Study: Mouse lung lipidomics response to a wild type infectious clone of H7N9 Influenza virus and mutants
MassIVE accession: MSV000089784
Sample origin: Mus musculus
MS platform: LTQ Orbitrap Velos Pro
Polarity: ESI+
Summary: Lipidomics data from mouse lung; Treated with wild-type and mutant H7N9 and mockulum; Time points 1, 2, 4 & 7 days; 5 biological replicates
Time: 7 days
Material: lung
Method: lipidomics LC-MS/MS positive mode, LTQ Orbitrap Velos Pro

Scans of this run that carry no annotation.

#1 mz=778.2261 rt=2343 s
  [183.9708] 146
  [280.9850] 104
  [357.1439] 111
  [371.1293] 113
  [373.0700] 131
  [429.0800] 103
  [431.1714] 170
  [445.0305] 87
  [447.1895] 127
  [503.1362] 106
  [504.0547] 95
  [505.1548] 336
  [521.1567] 97
  [743.0928] 1000

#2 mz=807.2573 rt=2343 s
  [184.0998] 932
  [281.0796] 450
  [283.2351] 325
  [371.2681] 317
  [431.1917] 332
  [432.3039] 424
  [446.1159] 315
  [448.2589] 330
  [503.1595] 300
  [505.2292] 405
  [506.2718] 857
  [665.7869] 392
  [744.3092] 1000
  [751.5387] 561

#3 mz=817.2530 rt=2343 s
  [184.0438] 94
  [599.5566] 51
  [600.5400] 456
  [601.5542] 1000
  [623.5975] 29
  [632.6948] 37
  [633.5797] 275
  [634.2809] 31
  [645.5317] 123
  [646.5050] 62
  [677.6505] 30
  [759.3811] 29
  [799.7327] 70
  [800.6884] 94

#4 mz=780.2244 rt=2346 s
  [184.0320] 311
  [283.1450] 91
  [357.1284] 90
  [373.1902] 123
  [431.1056] 118
  [447.1613] 101
  [505.2651] 167
  [506.1511] 116
  [507.1343] 240
  [639.6340] 98
  [744.4585] 197
  [745.2432] 1000
  [761.7305] 79
  [762.6667] 141

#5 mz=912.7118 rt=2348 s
  [429.3733] 153
  [435.7773] 144
  [590.4848] 116
  [601.5923] 113
  [625.7836] 132
  [649.6036] 390
  [651.6597] 217
  [652.7291] 1000
  [675.8117] 119
  [727.7516] 275
  [792.7094] 157
  [876.5226] 155
  [894.6622] 315
  [895.5684] 141

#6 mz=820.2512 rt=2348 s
  [93.0700] 23
  [95.0849] 32
  [120.9654] 36
  [176.9913] 27
  [184.0721] 1000
  [195.0016] 915
  [196.0056] 39
  [222.0127] 167
  [574.3151] 21
  [621.4822] 21
  [625.5175] 59
  [626.5167] 39
  [647.4945] 79
  [648.4955] 51

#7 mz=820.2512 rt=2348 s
  [184.0131] 94
  [194.9020] 99
  [222.0047] 42
  [575.5535] 61
  [576.6105] 42
  [602.5835] 110
  [603.6157] 80
  [625.5243] 126
  [626.6844] 44
  [635.6031] 49
  [647.5617] 1000
  [648.5441] 487
  [719.6245] 47
  [802.6155] 74

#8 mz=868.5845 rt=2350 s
  [341.3338] 53
  [385.3462] 31
  [575.5654] 1000
  [576.5620] 32
  [624.6061] 103
  [651.6603] 114
  [683.0070] 39
  [683.6665] 319
  [696.6467] 32
  [781.6302] 47
  [808.5984] 77
  [832.7834] 36
  [850.6541] 156
  [851.7180] 47

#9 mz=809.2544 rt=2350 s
  [183.9577] 302
  [283.0959] 100
  [374.1381] 70
  [432.0727] 73
  [447.2348] 72
  [448.1116] 79
  [506.2270] 122
  [508.1253] 68
  [623.5870] 569
  [624.5742] 1000
  [745.4690] 71
  [746.2112] 206
  [790.6790] 65
  [791.7041] 71

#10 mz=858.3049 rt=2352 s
  [184.0403] 85
  [283.0361] 71
  [597.5221] 50
  [598.6246] 54
  [651.6183] 45
  [652.4823] 189
  [666.6384] 62
  [673.5667] 1000
  [717.5554] 52
  [760.7761] 73
  [771.5859] 172
  [798.4600] 43
  [822.6337] 45
  [840.6030] 252

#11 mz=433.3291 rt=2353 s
  [99.1061] 135
  [127.0891] 539
  [141.0582] 652
  [148.9672] 436
  [275.1502] 945
  [275.7551] 43
  [289.1573] 1000
  [289.8032] 48
  [293.1260] 203
  [307.1790] 231
  [318.9591] 46
  [320.9199] 248
  [322.9256] 220
  [415.3686] 117

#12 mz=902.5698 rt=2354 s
  [455.4271] 135
  [456.5208] 169
  [469.3671] 130
  [470.4346] 244
  [575.6300] 110
  [599.6276] 213
  [603.6589] 243
  [642.5692] 172
  [717.7086] 262
  [791.5656] 144
  [817.6472] 145
  [844.6147] 239
  [884.5455] 1000
  [885.5718] 384

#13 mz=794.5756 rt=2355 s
  [575.6115] 167
  [576.6138] 294
  [577.5854] 1000
  [578.4393] 20
  [622.5898] 36

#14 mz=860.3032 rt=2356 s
  [237.1902] 64
  [600.6819] 89
  [623.5985] 80
  [657.6603] 49
  [674.8584] 101
  [675.6128] 1000
  [688.2841] 46
  [772.5577] 50
  [773.5961] 96
  [801.6671] 45
  [802.6506] 219
  [841.6169] 134
  [842.6941] 335
  [843.7532] 61

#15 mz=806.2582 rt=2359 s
  [281.0395] 515
  [355.1518] 228
  [357.0959] 220
  [371.1169] 401
  [373.1316] 316
  [430.2436] 239
  [431.2170] 420
  [446.3036] 217
  [447.1223] 271
  [503.1357] 397
  [504.1386] 330
  [505.1838] 805
  [521.2657] 208
  [743.1763] 1000

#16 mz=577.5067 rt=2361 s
  [135.0591] 149
  [149.0987] 123
  [239.1602] 390
  [240.2344] 439
  [241.1843] 163
  [245.2449] 150
  [246.2445] 139
  [263.1866] 552
  [264.2030] 781
  [265.1832] 514
  [319.2137] 460
  [320.2426] 1000
  [321.3171] 576
  [503.5712] 265

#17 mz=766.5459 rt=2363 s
  [183.9986] 137
  [403.3887] 37
  [437.3342] 105
  [549.5178] 1000
  [581.5743] 74
  [623.5665] 35
  [625.6282] 415
  [626.4958] 44
  [668.4357] 45
  [685.6167] 46
  [703.6746] 52
  [721.5991] 42
  [748.5803] 226
  [749.6683] 146

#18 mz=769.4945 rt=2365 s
  [194.9310] 400
  [513.3785] 29
  [575.5405] 329
  [597.5388] 1000
  [615.5604] 57

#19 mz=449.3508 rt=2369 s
  [85.1067] 210
  [86.0987] 83
  [99.0742] 181
  [141.0692] 620
  [142.0841] 487
  [143.0523] 116
  [149.0704] 54
  [289.0746] 293
  [290.1340] 884
  [291.1412] 1000
  [307.1145] 37
  [308.1280] 145
  [309.1119] 166
  [431.4506] 58

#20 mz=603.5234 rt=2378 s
  [149.1247] 200
  [246.2821] 258
  [263.2524] 568
  [264.2243] 634
  [265.2575] 908
  [266.2375] 761
  [267.1923] 347
  [319.3386] 631
  [320.2957] 1000
  [321.3110] 567
  [529.6465] 509
  [545.4890] 213
  [547.5740] 202
  [585.5948] 507

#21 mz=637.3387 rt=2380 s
  [229.0537] 45
  [285.1382] 58
  [297.1013] 143
  [311.0754] 35
  [337.2919] 35
  [353.1693] 206
  [367.1976] 110
  [375.1098] 419
  [385.2301] 43
  [417.2784] 34
  [431.1883] 1000
  [432.1591] 63
  [581.2812] 401
  [619.4553] 35

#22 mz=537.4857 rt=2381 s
  [123.1056] 59
  [137.0987] 46
  [221.2685] 27
  [225.1872] 226
  [239.1758] 186
  [281.0636] 109
  [282.0311] 148
  [477.4487] 33
  [503.4206] 36
  [504.1491] 427
  [505.2234] 51
  [519.4941] 145
  [520.2055] 1000
  [521.1776] 86

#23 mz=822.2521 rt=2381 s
  [120.9656] 68
  [124.0370] 25
  [124.9993] 24
  [184.0722] 1000
  [185.0760] 38
  [195.0018] 105
  [205.0367] 33
  [222.0125] 364
  [223.0163] 42
  [223.0453] 32
  [600.5048] 20
  [622.4835] 58
  [649.5054] 25

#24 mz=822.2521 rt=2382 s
  [183.9717] 590
  [221.9487] 405
  [576.5835] 207
  [577.5649] 205
  [622.5713] 339
  [623.5399] 234
  [627.6021] 238
  [637.6187] 684
  [649.5620] 743
  [650.6318] 239
  [720.5917] 244
  [763.5883] 249
  [803.6249] 517
  [804.6399] 1000

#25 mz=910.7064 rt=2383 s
  [282.9991] 242
  [284.9527] 124
  [627.4696] 165
  [649.5260] 246
  [650.5796] 1000
  [651.5549] 279
  [669.5063] 135
  [725.6310] 911
  [791.5895] 565
  [811.7955] 238
  [823.5991] 191
  [874.6315] 269
  [892.6613] 428
  [893.7522] 245

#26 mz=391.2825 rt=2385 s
  [113.0622] 358
  [148.9483] 993
  [166.9367] 224
  [233.1111] 26
  [261.1960] 208
  [279.0942] 1000
  [373.3362] 67

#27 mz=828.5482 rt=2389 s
  [184.0631] 1000
  [385.2699] 345
  [444.3267] 648
  [562.4381] 73
  [633.6438] 67
  [643.6573] 193
  [670.5609] 50
  [687.6691] 76
  [741.5424] 131
  [769.6326] 86
  [792.5286] 48
  [809.8843] 71
  [810.6631] 729
  [811.6428] 62

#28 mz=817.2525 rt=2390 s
  [184.0721] 1000
  [185.0761] 90
  [193.0362] 76
  [195.0016] 46
  [198.9729] 994
  [216.9834] 99
  [252.8210] 29
  [513.2542] 73
  [515.2760] 59
  [535.2358] 65
  [537.2527] 43
  [563.8665] 28
  [743.4637] 38
  [799.4626] 30

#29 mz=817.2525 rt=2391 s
  [184.0560] 737
  [198.9353] 889
  [535.3575] 267
  [537.3341] 163
  [599.6799] 536
  [600.6315] 528
  [624.6577] 213
  [631.6836] 767
  [632.6132] 1000
  [645.6761] 419
  [743.5885] 147
  [756.5917] 184
  [798.6725] 338
  [799.5826] 424

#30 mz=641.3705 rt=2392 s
  [194.9654] 1000
  [195.8808] 28
  [283.2252] 33
  [341.2289] 92
  [419.3971] 25
  [434.2412] 28
  [456.4239] 80
  [469.4178] 37
  [515.6154] 25
  [577.5764] 27
  [578.5176] 86
  [596.5832] 31
  [623.4919] 117
  [624.5201] 77

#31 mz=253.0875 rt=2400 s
  [123.1539] 84
  [141.1704] 39
  [159.0765] 43
  [169.1124] 58
  [177.2079] 107
  [179.1388] 38
  [193.0529] 136
  [195.0160] 675
  [197.2344] 89
  [207.2666] 193
  [211.0437] 739
  [217.2046] 207
  [235.1765] 1000
  [236.0617] 51

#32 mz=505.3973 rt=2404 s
  [97.0767] 47
  [211.0369] 64
  [221.2493] 62
  [283.1857] 46
  [322.3706] 46
  [342.8594] 58
  [383.6722] 48
  [416.1038] 60
  [417.2526] 64
  [448.4476] 52
  [460.2845] 1000
  [461.0501] 76
  [487.5532] 630
  [488.4803] 154

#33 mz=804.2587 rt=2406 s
  [184.0144] 477
  [281.0444] 381
  [355.0558] 304
  [371.0687] 426
  [429.1552] 397
  [445.1372] 332
  [503.1186] 713
  [609.6536] 268
  [619.6113] 1000
  [717.5985] 149
  [741.2683] 463
  [745.6589] 172
  [785.7010] 193
  [786.6366] 291

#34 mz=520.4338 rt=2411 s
  [169.1204] 82
  [267.2859] 56
  [390.1761] 74
  [439.3698] 70
  [446.4155] 81
  [447.4842] 98
  [457.3481] 200
  [460.4166] 157
  [462.4637] 111
  [475.4697] 1000
  [502.3897] 798
  [503.4184] 615
  [504.5528] 68
  [511.8571] 102

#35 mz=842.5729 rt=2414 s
  [603.7172] 31
  [622.5540] 31
  [624.9438] 35
  [625.5815] 524
  [650.6315] 48
  [655.6336] 52
  [656.6212] 120
  [657.6630] 1000
  [671.5591] 48
  [755.6112] 34
  [757.6083] 34
  [783.5726] 42
  [824.5800] 162
  [825.6499] 51

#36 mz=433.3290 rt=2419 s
  [85.0874] 270
  [99.0703] 165
  [127.0227] 522
  [141.0446] 530
  [149.0076] 239
  [210.8806] 56
  [275.0579] 1000
  [289.0793] 865
  [293.1332] 239
  [307.1611] 231
  [320.8826] 399
  [322.9112] 316
  [415.2894] 167
  [416.2355] 56

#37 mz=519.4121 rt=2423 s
  [281.0097] 110
  [415.2489] 119
  [443.2291] 93
  [445.5436] 119
  [456.2280] 125
  [459.3198] 100
  [461.3558] 128
  [472.9553] 122
  [474.3490] 498
  [483.2841] 179
  [501.3411] 1000
  [502.3737] 352
  [503.1377] 213
  [519.4194] 545

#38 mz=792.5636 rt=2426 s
  [95.0850] 38
  [109.1010] 27
  [123.1158] 24
  [184.0722] 543
  [185.0754] 27
  [193.0361] 81
  [198.9730] 222
  [263.2361] 20
  [313.2722] 69
  [337.2712] 79
  [341.3015] 30
  [575.4998] 1000
  [607.5527] 61
  [651.5308] 140

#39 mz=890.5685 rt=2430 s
  [585.5887] 445
  [630.5369] 171
  [651.6150] 227
  [705.6271] 1000
  [794.8011] 122
  [796.4274] 185
  [803.6423] 252
  [805.5355] 497
  [816.5287] 149
  [827.8092] 145
  [830.7532] 257
  [872.6591] 778
  [873.5078] 125
  [890.5708] 558

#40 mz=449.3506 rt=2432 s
  [85.0443] 139
  [99.0602] 165
  [100.1207] 89
  [141.0789] 663
  [142.1006] 538
  [143.0917] 96
  [149.0353] 64
  [149.9932] 87
  [289.1147] 415
  [290.1598] 1000
  [291.1161] 951
  [308.2482] 132
  [309.1489] 149
  [431.4144] 89

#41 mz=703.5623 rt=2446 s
  [184.0198] 1000
  [185.0014] 274
  [186.0256] 112
  [685.6705] 173

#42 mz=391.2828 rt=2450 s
  [113.0862] 306
  [149.0047] 1000
  [167.0564] 197
  [260.9447] 249
  [279.1418] 933
  [279.9023] 20
  [373.3782] 54

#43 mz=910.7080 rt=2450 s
  [145.1219] 53
  [184.0723] 187
  [283.0174] 1000
  [284.0208] 200
  [586.7451] 66
  [628.5305] 159
  [666.1771] 79
  [695.1877] 58
  [896.2918] 70

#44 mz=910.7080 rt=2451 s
  [283.0721] 362
  [526.3897] 142
  [628.6166] 148
  [649.6458] 184
  [650.5874] 1000
  [651.6818] 138
  [725.6606] 489
  [823.5955] 213
  [850.6219] 344
  [852.6803] 211
  [878.8182] 120
  [892.8041] 360
  [893.7496] 209
  [910.7173] 282

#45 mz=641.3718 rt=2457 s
  [194.9709] 1000
  [283.3349] 69
  [353.2842] 64
  [354.4098] 109
  [456.4415] 112
  [517.5658] 72
  [542.3614] 66
  [582.4135] 55
  [583.4592] 79
  [595.6439] 72
  [596.5605] 59
  [622.6175] 97
  [623.5557] 248
  [624.5897] 138

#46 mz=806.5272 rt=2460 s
  [183.9676] 632
  [341.2428] 238
  [385.2356] 154
  [533.5490] 221
  [589.6091] 214
  [607.5559] 975
  [621.5803] 598
  [665.5331] 239
  [687.5167] 192
  [701.5544] 141
  [705.5364] 216
  [719.5851] 163
  [724.5540] 217
  [788.5895] 1000

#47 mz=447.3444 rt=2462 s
  [85.0906] 123
  [99.0997] 111
  [141.0559] 515
  [148.9608] 91
  [287.8114] 20
  [289.0672] 1000
  [307.1541] 177

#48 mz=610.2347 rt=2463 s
  [104.1065] 103
  [149.0442] 184
  [184.0721] 266
  [185.0760] 48
  [221.0829] 278
  [239.0934] 127
  [281.0497] 117
  [285.0082] 305
  [299.0600] 160
  [344.9742] 54
  [355.0679] 1000
  [400.9831] 123
  [415.0342] 95
  [418.9942] 76

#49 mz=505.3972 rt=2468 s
  [152.0083] 72
  [154.9878] 55
  [165.1242] 108
  [217.1368] 67
  [251.1885] 81
  [317.2249] 53
  [407.3208] 74
  [447.3810] 61
  [460.4516] 757
  [469.5129] 119
  [487.2900] 1000
  [488.3929] 319
  [489.1687] 92
  [497.1952] 198

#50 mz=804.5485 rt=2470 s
  [183.9837] 1000
  [361.2700] 121
  [387.2808] 143
  [418.2557] 209
  [444.2784] 291
  [503.1627] 34
  [605.6781] 46
  [609.5898] 51
  [619.6012] 314
  [663.5652] 53
  [717.5839] 36
  [741.0624] 36
  [745.6285] 58
  [786.5930] 367

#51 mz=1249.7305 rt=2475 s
  [884.7009] 1000
  [885.7141] 205
  [1087.8030] 54

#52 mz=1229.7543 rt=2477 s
  [521.5986] 65
  [863.9534] 69
  [917.5361] 63
  [938.8730] 1000
  [981.4631] 74
  [1083.7965] 84
  [1093.8917] 73
  [1128.3986] 119
  [1142.7236] 130
  [1148.0316] 84
  [1155.4344] 78
  [1169.8149] 107
  [1185.9207] 109
  [1211.8870] 205

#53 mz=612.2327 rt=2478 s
  [97.1008] 50
  [111.1163] 30
  [221.0836] 32
  [285.0101] 23
  [287.0058] 27
  [355.0681] 73
  [356.0683] 54
  [357.0660] 110
  [443.1754] 69
  [444.1775] 119
  [499.2364] 439
  [500.2399] 1000
  [555.2971] 54
  [556.3020] 203

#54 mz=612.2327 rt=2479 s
  [355.0992] 51
  [356.0572] 38
  [357.0450] 109
  [499.2924] 58
  [500.2935] 87
  [555.3291] 550
  [556.3188] 1000

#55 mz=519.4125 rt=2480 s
  [273.1864] 22
  [281.0724] 30
  [371.2855] 29
  [415.1602] 69
  [431.2753] 29
  [445.4447] 33
  [446.2294] 27
  [473.3241] 29
  [474.3243] 97
  [483.3728] 24
  [500.5600] 1000
  [501.5067] 673
  [502.4460] 76
  [503.1306] 107

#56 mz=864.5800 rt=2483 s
  [184.2063] 125
  [258.1996] 365
  [601.6747] 480
  [607.6156] 518
  [679.6465] 1000
  [723.7291] 146
  [724.6965] 407
  [763.7965] 250
  [777.5276] 179
  [779.6495] 146
  [805.6569] 227
  [832.5803] 312
  [846.7467] 823
  [847.6689] 165

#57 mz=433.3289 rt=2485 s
  [85.1177] 316
  [99.1047] 174
  [127.0761] 613
  [141.0919] 682
  [148.9736] 190
  [275.1147] 998
  [289.0989] 1000
  [293.1743] 235
  [307.2404] 298
  [318.9350] 87
  [320.9448] 537
  [322.9431] 353
  [388.3428] 75
  [415.2734] 186

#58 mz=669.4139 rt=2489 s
  [369.3169] 164
  [484.4785] 496
  [504.1939] 157
  [544.6339] 237
  [545.6133] 158
  [571.6105] 236
  [605.7976] 322
  [609.5743] 245
  [610.6838] 219
  [611.5063] 676
  [613.3703] 1000
  [623.4903] 209
  [624.4836] 488
  [651.6111] 853

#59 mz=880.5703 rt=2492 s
  [184.0185] 1000
  [185.0178] 251
  [186.0000] 109
  [551.4307] 30
  [569.5010] 27
  [575.6605] 84
  [695.6326] 102
  [793.5490] 245
  [820.7188] 39
  [822.7139] 23
  [862.7062] 55

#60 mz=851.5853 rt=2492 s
  [102.0545] 958
  [124.9364] 326
  [124.9985] 91
  [184.0722] 1000
  [211.9695] 118
  [243.9942] 784
  [244.9962] 96
  [284.0267] 233
  [285.0295] 91
  [437.2059] 138
  [522.2609] 101
  [523.2586] 134
  [750.4462] 185
  [819.4664] 561

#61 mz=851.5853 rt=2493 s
  [311.1792] 21
  [324.3179] 294
  [385.2371] 216
  [465.3839] 32
  [496.2952] 61
  [566.3191] 262
  [607.5378] 1000
  [666.6062] 40
  [764.6460] 22
  [792.5991] 40
  [793.5138] 36
  [805.3707] 21
  [806.5603] 298
  [833.6334] 81

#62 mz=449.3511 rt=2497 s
  [85.0845] 245
  [99.0781] 187
  [141.0493] 727
  [142.0754] 639
  [143.1080] 167
  [149.0648] 125
  [150.0342] 75
  [289.2310] 446
  [290.1900] 924
  [291.2189] 1000
  [308.2434] 196
  [309.2444] 262
  [431.3504] 275
  [433.2166] 92

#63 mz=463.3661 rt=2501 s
  [85.0986] 264
  [141.0894] 587
  [142.1149] 417
  [155.1250] 258
  [156.1133] 288
  [289.0252] 246
  [290.1028] 473
  [291.0974] 514
  [304.2373] 445
  [305.1858] 489
  [308.1704] 253
  [309.2282] 280
  [445.4332] 1000
  [446.1872] 920

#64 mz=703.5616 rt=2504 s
  [184.0514] 1000
  [185.0347] 285
  [186.0282] 120
  [685.6381] 165

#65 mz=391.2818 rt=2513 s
  [71.1054] 129
  [113.0726] 268
  [148.9314] 976
  [166.9485] 222
  [260.9926] 242
  [265.0488] 21
  [279.0817] 1000
  [373.3774] 68

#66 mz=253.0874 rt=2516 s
  [95.1169] 27
  [123.0797] 44
  [150.9851] 31
  [169.0694] 49
  [177.1459] 62
  [193.0724] 123
  [195.0914] 646
  [197.1151] 63
  [207.2187] 86
  [210.9632] 750
  [217.1815] 161
  [225.2727] 44
  [235.1543] 1000
  [236.2593] 59

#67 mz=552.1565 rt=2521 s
  [237.0237] 1000
  [237.7840] 23
  [239.2389] 60
  [503.0953] 239
  [507.5500] 25
  [533.6063] 41
  [534.9393] 270

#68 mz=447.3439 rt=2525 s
  [85.1163] 122
  [99.0950] 123
  [141.0668] 526
  [148.9544] 137
  [289.0811] 1000
  [307.1384] 221

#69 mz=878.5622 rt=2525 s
  [183.9841] 1000
  [351.4116] 22
  [550.4541] 36
  [567.3223] 27
  [568.3398] 44
  [633.6373] 24
  [634.5647] 121
  [693.5515] 38
  [791.5952] 71
  [833.7195] 35
  [860.6272] 31

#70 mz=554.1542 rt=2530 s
  [237.0441] 1000
  [238.0096] 356
  [239.0028] 705
  [239.7299] 49
  [473.4581] 24
  [491.5771] 47
  [505.1151] 410
  [508.5840] 43
  [509.4075] 68
  [535.3481] 33
  [536.3691] 168
  [537.1367] 314

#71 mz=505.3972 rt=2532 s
  [154.8386] 74
  [281.0945] 242
  [282.0609] 165
  [283.0895] 565
  [341.2723] 111
  [416.4822] 109
  [417.2093] 215
  [445.2511] 73
  [459.4636] 202
  [460.4237] 869
  [487.4209] 1000
  [488.4055] 329
  [489.2167] 68
  [497.0570] 73

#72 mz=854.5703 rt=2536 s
  [120.9655] 117
  [124.0362] 28
  [124.9994] 32
  [184.0721] 1000
  [207.9967] 29
  [222.0123] 592
  [487.2201] 45
  [655.5005] 52
  [753.4839] 23
  [767.4536] 63

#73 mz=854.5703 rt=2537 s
  [183.9970] 316
  [221.9659] 686
  [487.2926] 74
  [588.3398] 173
  [610.6971] 235
  [633.6084] 163
  [655.6133] 145
  [669.5856] 538
  [753.5714] 1000
  [767.5488] 457
  [769.6667] 73
  [809.8317] 71
  [836.6998] 200
  [837.6663] 70

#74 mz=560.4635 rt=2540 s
  [246.1247] 31
  [255.2209] 31
  [285.2206] 36
  [430.3206] 42
  [461.4411] 1000
  [479.4305] 72
  [486.4539] 42
  [497.4426] 169
  [514.5150] 27
  [515.4277] 160
  [516.5365] 47
  [525.4261] 58
  [542.4861] 340
  [543.5001] 121

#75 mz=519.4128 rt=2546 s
  [281.1073] 195
  [351.4265] 61
  [392.2365] 146
  [414.8728] 93
  [420.3542] 58
  [443.2784] 60
  [461.5296] 89
  [473.4528] 126
  [474.3265] 677
  [500.5775] 479
  [501.5455] 1000
  [502.4009] 184
  [503.2573] 96
  [510.2830] 78

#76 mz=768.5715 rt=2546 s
  [95.0852] 47
  [109.1007] 38
  [123.1162] 28
  [184.0722] 110
  [198.9731] 255
  [216.9837] 20
  [239.2357] 90
  [313.2722] 156
  [551.5002] 1000

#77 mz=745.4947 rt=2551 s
  [184.0321] 24
  [194.9569] 1000
  [415.2495] 22
  [489.3941] 47
  [507.2881] 32
  [551.5637] 750
  [573.5707] 502
  [591.5282] 68
  [727.6791] 34

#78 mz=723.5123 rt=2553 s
  [146.9808] 146
  [184.0718] 65
  [500.4797] 24
  [540.4711] 1000
  [664.4637] 319

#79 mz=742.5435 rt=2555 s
  [184.0064] 1000
  [601.5396] 457
  [618.6034] 48
  [649.5751] 76
  [661.6019] 40
  [663.4929] 39
  [668.6589] 36
  [679.6586] 96
  [683.5280] 322
  [696.5217] 55
  [697.5011] 506
  [698.5453] 44
  [724.6597] 181
  [725.5890] 43

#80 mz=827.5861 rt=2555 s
  [95.0851] 40
  [97.0643] 22
  [102.0545] 1000
  [109.1007] 26
  [119.0848] 25
  [121.1005] 39
  [135.1161] 28
  [146.9809] 47
  [184.0721] 210
  [203.1782] 24
  [279.2664] 113
  [324.2880] 36
  [643.4659] 47
  [644.4683] 78

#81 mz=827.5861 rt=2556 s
  [324.2536] 259
  [361.2412] 151
  [441.3347] 27
  [496.2867] 69
  [542.2984] 290
  [583.5370] 1000
  [767.5215] 143
  [768.5322] 124
  [781.6958] 38
  [782.5608] 262
  [809.4379] 74

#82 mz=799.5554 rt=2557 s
  [95.0599] 77
  [95.0853] 25
  [98.9835] 25
  [124.9993] 79
  [184.0721] 1000
  [185.0759] 83
  [193.0359] 636
  [219.1726] 158
  [234.1594] 76
  [307.1140] 25
  [363.1749] 47
  [616.4966] 20

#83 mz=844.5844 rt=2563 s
  [104.0702] 35
  [122.0806] 287
  [139.0856] 33
  [184.0721] 1000
  [185.0763] 42
  [219.1721] 67
  [237.0619] 115
  [264.2672] 71
  [269.0085] 26
  [334.1739] 32
  [498.8586] 30
  [518.3435] 29
  [627.5292] 51
  [826.5716] 27

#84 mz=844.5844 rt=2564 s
  [184.1203] 131
  [498.3436] 74
  [502.6556] 116
  [551.6564] 898
  [603.5980] 86
  [605.5726] 118
  [620.3937] 155
  [626.4471] 205
  [627.6611] 431
  [659.6321] 1000
  [763.7346] 176
  [781.6101] 141
  [784.6537] 308
  [826.7631] 466

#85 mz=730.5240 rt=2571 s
  [183.9724] 1000
  [184.9884] 277
  [185.9772] 101
  [712.6198] 25

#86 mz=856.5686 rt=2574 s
  [184.0055] 1000
  [184.9968] 269
  [185.9919] 77
  [639.6542] 29
  [670.8141] 20
  [671.5675] 524
  [769.5708] 58
  [838.6542] 57

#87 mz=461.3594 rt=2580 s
  [99.0768] 281
  [113.0691] 50
  [141.0788] 595
  [148.9795] 78
  [155.0933] 538
  [289.0819] 1000
  [303.1055] 908
  [307.1616] 298
  [321.2037] 224
  [443.4625] 24

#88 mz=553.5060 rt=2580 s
  [123.0800] 102
  [124.0995] 70
  [125.0699] 60
  [137.0589] 114
  [139.0544] 31
  [151.1146] 68
  [152.1294] 39
  [165.1429] 49
  [221.1775] 95
  [222.2048] 100
  [239.2195] 992
  [240.2364] 1000
  [298.3591] 33

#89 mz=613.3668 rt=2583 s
  [388.1162] 48
  [389.1188] 36
  [443.1742] 50
  [444.1776] 250
  [445.1810] 311
  [499.2373] 49
  [500.2400] 486
  [501.2434] 1000
  [557.3069] 35

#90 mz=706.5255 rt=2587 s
  [124.9992] 27
  [184.0723] 1000
  [185.0759] 215
  [186.0766] 100

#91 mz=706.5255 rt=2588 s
  [184.0336] 1000
  [185.0202] 264
  [186.0316] 131
